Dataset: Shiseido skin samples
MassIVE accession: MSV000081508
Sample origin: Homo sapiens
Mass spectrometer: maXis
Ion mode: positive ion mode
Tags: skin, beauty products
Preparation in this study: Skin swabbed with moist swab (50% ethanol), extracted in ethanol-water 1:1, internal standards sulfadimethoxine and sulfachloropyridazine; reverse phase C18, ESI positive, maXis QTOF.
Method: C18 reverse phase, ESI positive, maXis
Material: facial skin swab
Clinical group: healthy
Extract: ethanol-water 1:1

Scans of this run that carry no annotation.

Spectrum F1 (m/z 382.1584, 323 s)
* 154.935	16%
* 190.952	16%
* 291.113	21%
* 340.124	16%
* 341.133	100%
* 342.132	23%
* 359.138	92%
* 360.150	36%
* 364.148	30%
* 377.152	48%

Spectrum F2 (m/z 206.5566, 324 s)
* 105.034	100%
* 117.066	3%
* 160.992	18%
* 178.999	9%
* 195.050	15%
* 197.013	34%
* 197.047	5%
* 200.992	3%
* 204.052	8%

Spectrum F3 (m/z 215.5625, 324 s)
* 105.035	100%
* 106.060	3%
* 160.995	12%
* 180.002	10%
* 195.050	39%
* 197.012	42%
* 197.902	4%
* 212.180	5%

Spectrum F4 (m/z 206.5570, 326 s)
* 105.035	100%
* 107.072	6%
* 113.989	23%
* 125.081	18%
* 160.989	16%
* 164.969	22%
* 182.965	21%
* 197.016	51%
* 198.052	22%
* 204.057	27%

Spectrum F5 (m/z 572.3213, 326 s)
* 149.060	100%
* 150.062	13%
* 258.207	51%
* 259.206	11%
* 314.160	14%
* 315.173	9%
* 337.104	9%
* 499.355	8%
* 553.352	29%
* 554.357	12%

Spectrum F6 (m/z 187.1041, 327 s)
* 110.100	24%
* 132.000	23%
* 167.144	27%
* 167.219	24%
* 168.016	91%
* 169.022	26%
* 178.094	42%
* 181.979	26%
* 183.178	100%
* 184.065	25%

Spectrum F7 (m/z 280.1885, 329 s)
* 111.108	31%
* 161.132	31%
* 175.151	33%
* 176.931	37%
* 184.067	32%
* 247.090	27%
* 252.271	100%
* 263.916	35%
* 268.948	34%
* 269.921	49%

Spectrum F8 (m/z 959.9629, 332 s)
* 211.000	19%
* 392.041	33%
* 464.717	24%
* 492.123	27%
* 667.012	27%
* 729.115	22%
* 796.655	19%
* 810.440	22%
* 908.642	22%
* 959.966	100%

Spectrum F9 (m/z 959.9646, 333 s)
* 195.100	17%
* 381.258	15%
* 501.962	22%
* 719.152	20%
* 754.440	18%
* 763.313	20%
* 775.380	16%
* 903.778	15%
* 947.953	17%
* 959.967	100%

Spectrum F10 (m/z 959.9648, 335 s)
* 171.087	19%
* 390.841	22%
* 411.178	23%
* 547.309	21%
* 621.180	18%
* 734.850	18%
* 759.357	21%
* 795.242	18%
* 849.336	18%
* 959.970	100%

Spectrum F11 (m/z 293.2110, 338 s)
* 82.075	90%
* 99.055	74%
* 149.132	100%
* 151.112	75%
* 159.078	58%
* 159.121	71%
* 209.116	71%
* 227.049	69%
* 258.202	90%
* 282.173	70%

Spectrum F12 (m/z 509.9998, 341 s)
* 103.074	18%
* 133.084	27%
* 144.078	21%
* 265.110	18%
* 268.929	19%
* 301.879	19%
* 341.136	21%
* 404.493	23%
* 498.494	37%
* 507.495	100%

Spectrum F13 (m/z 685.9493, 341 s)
* 103.076	56%
* 117.089	52%
* 183.071	51%
* 273.174	59%
* 308.702	50%
* 548.064	72%
* 658.327	50%
* 683.466	93%
* 684.433	50%
* 685.958	100%

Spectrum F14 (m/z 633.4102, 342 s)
* 103.075	52%
* 117.093	100%
* 131.110	37%
* 147.100	47%
* 161.118	29%
* 177.112	27%
* 377.185	19%
* 459.996	19%
* 588.680	19%
* 631.359	24%

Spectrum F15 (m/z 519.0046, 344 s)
* 133.087	49%
* 161.120	30%
* 177.112	33%
* 339.941	40%
* 373.237	34%
* 426.869	30%
* 498.491	88%
* 507.500	100%
* 516.505	50%
* 517.380	40%

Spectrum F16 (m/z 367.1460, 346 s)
* 225.148	7%
* 243.162	18%
* 261.174	19%
* 279.184	7%
* 287.192	42%
* 305.200	38%
* 306.205	7%
* 349.130	19%
* 365.245	25%
* 367.146	100%

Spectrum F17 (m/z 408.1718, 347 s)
* 181.125	15%
* 236.882	16%
* 243.166	42%
* 287.190	41%
* 303.165	21%
* 367.145	100%
* 367.255	17%
* 385.155	85%
* 386.165	20%
* 405.908	21%

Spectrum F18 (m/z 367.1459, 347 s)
* 225.151	11%
* 241.146	15%
* 243.161	34%
* 269.176	18%
* 279.187	16%
* 287.191	65%
* 305.198	41%
* 349.140	11%
* 365.230	12%
* 367.146	100%

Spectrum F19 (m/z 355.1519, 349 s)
* 147.112	21%
* 181.083	23%
* 219.163	23%
* 228.163	24%
* 258.880	24%
* 301.177	24%
* 324.675	24%
* 336.915	21%
* 348.195	25%
* 355.152	100%

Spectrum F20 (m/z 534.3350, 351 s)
* 89.062	12%
* 133.085	24%
* 147.096	12%
* 368.801	12%
* 398.071	12%
* 531.368	29%
* 531.820	20%
* 532.339	12%
* 532.369	17%
* 534.336	100%

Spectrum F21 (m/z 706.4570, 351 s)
* 103.075	100%
* 117.090	32%
* 133.084	36%
* 147.101	79%
* 161.115	57%
* 191.129	43%
* 231.139	27%
* 449.277	34%
* 639.308	30%
* 703.448	29%

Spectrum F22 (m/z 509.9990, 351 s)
* 81.032	41%
* 117.094	100%
* 131.106	80%
* 177.111	45%
* 223.121	50%
* 235.153	41%
* 327.212	50%
* 337.274	41%
* 498.496	84%
* 507.503	79%

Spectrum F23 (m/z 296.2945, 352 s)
* 166.071	25%
* 226.944	13%
* 244.025	19%
* 253.139	18%
* 271.089	20%
* 276.022	18%
* 278.212	11%
* 283.088	19%
* 284.909	27%
* 296.297	100%

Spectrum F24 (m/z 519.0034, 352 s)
* 95.007	24%
* 229.928	22%
* 249.186	18%
* 381.170	18%
* 431.024	18%
* 498.493	19%
* 507.493	100%
* 508.003	38%
* 510.502	21%
* 517.372	20%

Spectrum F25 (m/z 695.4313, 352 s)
* 135.104	7%
* 160.106	7%
* 179.112	7%
* 241.106	10%
* 267.161	8%
* 320.379	9%
* 692.445	7%
* 692.947	14%
* 693.456	28%
* 695.432	100%

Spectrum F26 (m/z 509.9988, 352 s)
* 89.062	39%
* 103.075	26%
* 117.091	27%
* 229.926	26%
* 337.267	24%
* 421.846	27%
* 431.963	23%
* 498.491	50%
* 498.992	23%
* 507.496	100%

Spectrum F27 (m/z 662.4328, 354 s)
* 103.073	85%
* 117.091	100%
* 133.084	40%
* 135.101	42%
* 147.104	40%
* 161.120	73%
* 177.111	44%
* 188.109	43%
* 395.353	42%
* 659.382	52%

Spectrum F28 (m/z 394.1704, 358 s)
* 150.093	36%
* 245.065	30%
* 261.174	62%
* 287.150	30%
* 287.193	60%
* 297.240	100%
* 306.136	30%
* 314.665	33%
* 374.011	32%
* 377.201	66%

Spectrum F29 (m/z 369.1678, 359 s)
* 99.114	5%
* 132.098	5%
* 142.941	24%
* 153.020	5%
* 253.149	6%
* 268.257	6%
* 273.192	6%
* 334.871	7%
* 367.257	5%
* 369.170	100%

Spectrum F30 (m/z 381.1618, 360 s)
* 225.151	11%
* 241.146	14%
* 243.164	11%
* 261.175	14%
* 301.203	33%
* 302.206	11%
* 319.213	16%
* 320.217	11%
* 363.155	13%
* 381.166	100%

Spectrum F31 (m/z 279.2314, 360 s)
* 95.085	34%
* 121.099	21%
* 123.120	27%
* 137.133	18%
* 149.032	13%
* 191.150	13%
* 209.161	13%
* 223.174	13%
* 246.135	13%
* 279.228	100%

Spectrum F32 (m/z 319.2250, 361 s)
* 129.096	25%
* 187.155	16%
* 221.927	16%
* 241.934	20%
* 242.062	6%
* 246.144	16%
* 250.864	28%
* 266.134	15%
* 301.210	17%
* 319.222	100%

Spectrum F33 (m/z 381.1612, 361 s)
* 241.147	9%
* 243.164	14%
* 261.172	11%
* 279.182	7%
* 283.201	8%
* 301.205	29%
* 302.214	13%
* 319.216	21%
* 338.194	8%
* 381.157	100%

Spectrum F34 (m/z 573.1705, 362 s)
* 103.075	9%
* 117.090	11%
* 179.076	8%
* 223.143	10%
* 319.144	8%
* 337.199	9%
* 347.018	13%
* 459.964	8%
* 570.789	15%
* 573.172	100%

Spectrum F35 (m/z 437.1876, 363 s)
* 243.164	12%
* 259.163	9%
* 261.172	15%
* 269.177	10%
* 279.185	13%
* 287.187	10%
* 331.215	25%
* 341.264	19%
* 375.242	39%
* 437.189	100%

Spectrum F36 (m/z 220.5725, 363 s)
* 105.033	100%
* 106.036	42%
* 160.991	26%
* 179.002	49%
* 179.068	17%
* 197.014	58%
* 209.069	16%
* 215.025	50%
* 217.009	24%
* 219.011	5%

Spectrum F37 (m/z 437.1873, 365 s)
* 225.156	13%
* 241.147	13%
* 243.166	15%
* 261.171	15%
* 287.190	22%
* 331.216	18%
* 341.268	19%
* 375.244	40%
* 376.242	17%
* 437.186	100%

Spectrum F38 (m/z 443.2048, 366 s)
* 127.155	3%
* 142.939	4%
* 171.010	3%
* 195.123	20%
* 257.250	4%
* 363.254	4%
* 363.310	100%
* 364.316	16%
* 443.204	93%

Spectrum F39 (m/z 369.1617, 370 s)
* 136.919	17%
* 172.948	18%
* 190.954	43%
* 208.962	17%
* 213.967	9%
* 307.218	9%
* 333.140	10%
* 333.157	11%
* 344.879	18%
* 369.160	100%

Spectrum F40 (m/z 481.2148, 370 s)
* 243.164	10%
* 259.155	7%
* 269.190	8%
* 279.184	7%
* 349.229	8%
* 357.236	9%
* 375.236	10%
* 401.252	10%
* 419.268	14%
* 481.212	100%

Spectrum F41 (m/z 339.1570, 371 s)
* 81.081	11%
* 142.937	36%
* 144.936	9%
* 199.012	11%
* 237.081	15%
* 249.120	11%
* 255.891	15%
* 285.156	11%
* 337.090	20%
* 339.161	100%

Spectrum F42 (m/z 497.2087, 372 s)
* 165.091	7%
* 192.952	9%
* 210.958	8%
* 272.959	8%
* 275.117	16%
* 293.125	33%
* 305.073	7%
* 327.196	7%
* 403.089	11%
* 497.207	100%

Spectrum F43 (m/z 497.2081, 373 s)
* 133.085	10%
* 165.091	7%
* 192.948	9%
* 228.969	8%
* 272.958	17%
* 285.098	10%
* 293.125	43%
* 385.086	15%
* 398.222	7%
* 497.208	100%

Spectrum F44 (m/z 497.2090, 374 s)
* 133.087	27%
* 134.085	14%
* 177.111	12%
* 263.011	10%
* 275.117	33%
* 290.970	13%
* 293.130	28%
* 323.079	30%
* 385.081	20%
* 497.210	100%

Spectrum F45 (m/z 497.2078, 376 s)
* 132.103	41%
* 144.983	45%
* 153.090	39%
* 165.124	49%
* 209.117	49%
* 275.117	56%
* 290.975	52%
* 300.208	44%
* 341.896	40%
* 497.205	100%

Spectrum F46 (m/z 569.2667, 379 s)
* 117.090	6%
* 189.045	5%
* 233.070	8%
* 375.239	7%
* 401.264	9%
* 419.269	6%
* 489.312	21%
* 490.312	9%
* 567.223	44%
* 569.268	100%

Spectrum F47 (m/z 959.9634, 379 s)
* 123.081	28%
* 227.140	34%
* 330.668	38%
* 367.177	37%
* 505.117	35%
* 590.779	37%
* 647.668	38%
* 719.328	36%
* 956.581	47%
* 959.963	100%

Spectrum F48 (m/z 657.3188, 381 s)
* 251.084	5%
* 277.099	12%
* 489.302	5%
* 533.334	5%
* 561.397	94%
* 562.402	27%
* 577.366	10%
* 578.360	6%
* 655.420	6%
* 657.318	100%

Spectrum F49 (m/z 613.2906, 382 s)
* 233.071	18%
* 247.095	9%
* 271.073	10%
* 277.095	10%
* 445.283	16%
* 490.189	10%
* 505.747	10%
* 533.331	26%
* 610.441	10%
* 613.290	100%

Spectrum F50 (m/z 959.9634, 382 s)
* 127.112	45%
* 337.239	39%
* 695.313	39%
* 706.256	29%
* 723.642	48%
* 768.474	31%
* 955.608	39%
* 956.590	36%
* 957.580	34%
* 959.958	100%

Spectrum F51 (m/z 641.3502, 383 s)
* 105.057	12%
* 175.130	10%
* 295.041	9%
* 313.982	10%
* 325.866	14%
* 561.397	100%
* 562.396	24%
* 563.411	16%
* 639.423	12%
* 639.665	10%

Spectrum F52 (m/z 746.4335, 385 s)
* 89.058	8%
* 99.081	6%
* 233.071	7%
* 312.836	6%
* 374.294	5%
* 375.238	6%
* 489.314	7%
* 609.767	7%
* 649.454	100%
* 650.454	29%

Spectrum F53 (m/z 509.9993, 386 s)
* 133.086	58%
* 173.216	25%
* 203.124	31%
* 284.329	28%
* 371.819	26%
* 387.256	33%
* 498.492	97%
* 506.789	26%
* 507.333	44%
* 507.496	100%

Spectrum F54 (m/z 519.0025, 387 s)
* 221.148	43%
* 348.234	44%
* 454.937	43%
* 498.499	54%
* 500.135	41%
* 502.797	42%
* 507.504	100%
* 507.991	47%
* 516.885	44%
* 517.373	57%

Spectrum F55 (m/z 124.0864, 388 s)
* 88.951	4%
* 124.087	100%

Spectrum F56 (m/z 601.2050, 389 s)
* 233.079	15%
* 279.193	5%
* 381.092	14%
* 382.090	8%
* 388.850	7%
* 396.848	5%
* 415.244	6%
* 441.256	7%
* 598.815	5%
* 601.202	100%

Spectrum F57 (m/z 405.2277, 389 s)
* 137.016	9%
* 255.096	9%
* 304.195	7%
* 307.263	5%
* 314.845	5%
* 325.270	100%
* 326.277	20%
* 339.226	8%
* 386.884	5%
* 393.911	8%

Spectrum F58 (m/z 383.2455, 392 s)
* 85.097	46%
* 86.109	71%
* 99.116	81%
* 169.193	50%
* 214.923	75%
* 245.060	44%
* 273.855	54%
* 324.338	67%
* 325.236	100%
* 337.885	56%

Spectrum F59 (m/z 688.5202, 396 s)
* 133.087	33%
* 147.065	11%
* 153.087	11%
* 182.079	15%
* 213.222	12%
* 545.343	12%
* 595.357	11%
* 641.465	13%
* 671.494	23%
* 688.523	100%

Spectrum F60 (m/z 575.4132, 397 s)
* 89.058	2%
* 175.059	2%
* 196.083	2%
* 205.144	2%
* 209.120	2%
* 243.135	2%
* 255.233	2%
* 256.239	2%
* 534.969	2%
* 575.410	100%
